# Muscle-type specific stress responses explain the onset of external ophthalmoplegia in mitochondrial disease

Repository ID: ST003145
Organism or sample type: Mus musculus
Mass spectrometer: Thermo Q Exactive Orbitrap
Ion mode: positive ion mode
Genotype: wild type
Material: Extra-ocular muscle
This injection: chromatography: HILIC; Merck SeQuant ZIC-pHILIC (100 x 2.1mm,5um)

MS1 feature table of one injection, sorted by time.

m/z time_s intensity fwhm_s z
285.242 128 1.9e6 20 -
314.241 128 1.3e6 14 -
408.279 128 1.1e6 20 -
331.248 128 8.2e5 16 -
430.352 128 6.5e5 15 -
410.277 128 6.4e5 29 -
386.326 128 5.8e5 22 -
331.304 128 5.6e5 23 -
735.398 128 5.3e5 14 -
458.348 128 4.8e5 16 -
307.263 128 4.5e5 17 -
293.191 128 4.4e5 14 -
482.405 128 4.0e5 13 -
636.592 128 3.6e5 9 -
458.384 128 3.4e5 14 -
299.240 128 3.3e5 8 -
677.684 128 3.0e5 8 -
502.374 128 2.9e5 7 -
254.220 128 2.8e5 15 -
338.320 128 2.8e5 7 -
400.306 128 2.7e5 8 -
311.305 128 2.4e5 6 -
399.310 128 2.3e5 8 -
719.422 128 2.0e5 10 -
485.289 129 1.0e6 16 1
325.139 129 8.9e5 17 -
245.226 129 7.9e5 19 -
337.274 129 7.0e5 16 -
399.250 129 5.1e5 15 -
438.379 129 4.8e5 23 -
415.341 129 4.1e5 15 -
381.299 129 3.9e5 16 -
460.363 129 3.5e5 13 -
367.284 129 3.3e5 9 -
335.295 129 2.8e5 15 -
368.316 129 2.7e5 9 -
380.337 129 2.7e5 15 -
404.337 129 2.6e5 13 -
447.350 129 2.6e5 15 -
372.238 129 2.5e5 8 -
341.269 130 9.0e5 17 -
346.258 130 8.6e5 22 -
246.152 130 7.6e5 9 -
402.321 130 6.4e5 17 -
416.336 130 5.5e5 17 -
460.327 130 5.1e5 20 -
309.279 130 4.5e5 22 -
437.266 130 4.3e5 15 -
353.305 130 4.2e5 19 -
249.221 130 3.9e5 12 -
418.316 130 3.9e5 13 -
324.290 130 3.6e5 23 -
418.353 130 3.0e5 10 -
462.358 130 2.5e5 8 -
442.316 130 2.2e5 8 -
340.358 130 2.2e5 12 -
675.676 131 2.0e6 21 1
346.295 131 2.0e6 20 1
283.263 131 1.9e6 23 -
267.195 131 1.9e6 17 -
357.300 131 1.9e6 20 1
277.216 131 1.7e6 19 -
355.368 131 1.6e6 34 1
450.379 131 1.4e6 17 -
599.390 131 1.4e6 19 1
299.222 131 1.2e6 14 -
420.332 131 1.2e6 21 1
316.248 131 1.0e6 19 -
444.332 131 9.1e5 19 1
339.289 131 8.8e5 21 -
362.281 131 8.6e5 28 -
343.284 131 8.0e5 19 -
344.243 131 7.9e5 19 -
325.274 131 7.7e5 20 -
460.254 131 7.3e5 15 -
372.274 131 6.9e5 15 -
585.374 131 6.8e5 15 -
388.307 131 6.7e5 22 -
374.289 131 6.4e5 19 -
235.206 131 6.0e5 20 -
394.352 131 5.6e5 20 -
301.238 131 5.3e5 20 -
353.268 131 5.1e5 14 -
339.253 131 4.9e5 13 -
463.345 131 4.8e5 16 -
498.319 131 4.6e5 16 -
225.221 131 4.4e5 17 -
444.368 131 4.0e5 15 -
261.221 131 3.9e5 13 -
411.310 131 3.4e5 10 -
321.315 131 3.4e5 17 -
440.301 131 3.4e5 9 -
299.276 131 3.2e5 9 -
696.649 131 3.2e5 9 -
443.300 131 3.1e5 12 -
335.222 131 3.0e5 20 -
356.243 131 2.9e5 10 -
291.232 131 2.9e5 9 -
351.217 131 2.7e5 6 -
301.274 131 2.6e5 13 -
